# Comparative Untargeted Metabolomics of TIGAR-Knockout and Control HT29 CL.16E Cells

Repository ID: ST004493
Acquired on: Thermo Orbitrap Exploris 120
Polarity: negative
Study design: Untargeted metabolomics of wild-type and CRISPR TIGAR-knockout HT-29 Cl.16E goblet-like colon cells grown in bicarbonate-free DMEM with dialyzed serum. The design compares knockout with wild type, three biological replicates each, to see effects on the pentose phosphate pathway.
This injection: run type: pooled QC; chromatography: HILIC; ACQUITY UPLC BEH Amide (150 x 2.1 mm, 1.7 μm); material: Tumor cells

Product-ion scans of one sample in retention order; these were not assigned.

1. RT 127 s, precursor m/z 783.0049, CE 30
202.0788: 38
203.0860: 22
241.2173: 35
253.2173: 58
255.2328: 72
267.2330: 99
268.2366: 30
269.2473: 29
281.2486: 100
282.2522: 28

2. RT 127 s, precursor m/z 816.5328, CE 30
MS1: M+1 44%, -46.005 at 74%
202.0788: 100
203.0858: 49
253.2174: 22
255.2329: 56
277.2174: 62
281.2486: 30
301.2173: 22
303.2328: 87
304.2372: 12
305.2474: 17

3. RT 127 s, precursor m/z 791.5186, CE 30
168.0428: 5
202.0788: 12
203.0857: 5
253.2170: 100
255.2326: 8
277.2170: 8
279.2326: 25
281.2483: 67
506.3237: 4
742.5374: 6

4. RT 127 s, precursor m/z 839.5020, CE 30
94.9248: 17
108.9020: 54
140.9763: 18
202.0788: 100
203.0859: 59
253.2173: 37
255.2334: 19
327.2334: 17
463.9832: 19
464.9855: 17

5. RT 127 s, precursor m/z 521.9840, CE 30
61.9885: 7
163.1129: 54
164.1169: 6
202.0551: 5
202.0788: 100
203.0865: 46
281.2493: 8
329.2503: 10
477.3968: 11
478.3974: 5

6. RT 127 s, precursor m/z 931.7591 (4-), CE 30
200.9120: 13
202.0788: 100
203.0862: 82
606.9928: 18
641.6660: 19
642.3313: 10
642.9948: 13
660.0001: 15
661.3271: 14
677.6673: 11

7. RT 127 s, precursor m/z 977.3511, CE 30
201.0693: 5
202.0788: 100
202.1017: 5
203.0863: 57
424.9891: 4
427.6543: 5
443.9908: 5
444.6579: 4
445.3220: 6
568.9935: 4

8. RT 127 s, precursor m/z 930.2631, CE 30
202.0788: 100
203.0865: 54
498.3264: 10
498.9929: 14
515.3259: 9
516.6564: 16
517.3250: 9
551.3260: 13
551.9966: 13
552.6657: 10

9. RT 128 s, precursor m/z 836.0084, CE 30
92.9280: 86
140.9759: 75
142.9731: 53
202.0788: 100
460.9914: 48
461.9904: 72
462.9886: 72
488.4929: 67
489.4904: 64
498.3239: 49

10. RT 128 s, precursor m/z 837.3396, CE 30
92.9278: 25
140.9758: 20
142.9729: 19
202.0788: 100
203.0861: 47
462.9882: 22
463.9875: 19
488.4899: 16
489.4883: 16
490.4898: 18

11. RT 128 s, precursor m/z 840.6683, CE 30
94.9250: 17
108.9020: 77
110.8989: 25
202.0788: 100
203.0863: 45
253.2173: 48
255.2330: 28
281.2489: 23
301.2173: 27
327.2336: 27

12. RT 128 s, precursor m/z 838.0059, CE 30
92.9281: 24
108.9017: 27
140.9761: 17
142.9729: 17
202.0788: 100
203.0863: 52
253.2169: 20
462.9891: 18
463.9911: 15
490.4899: 16
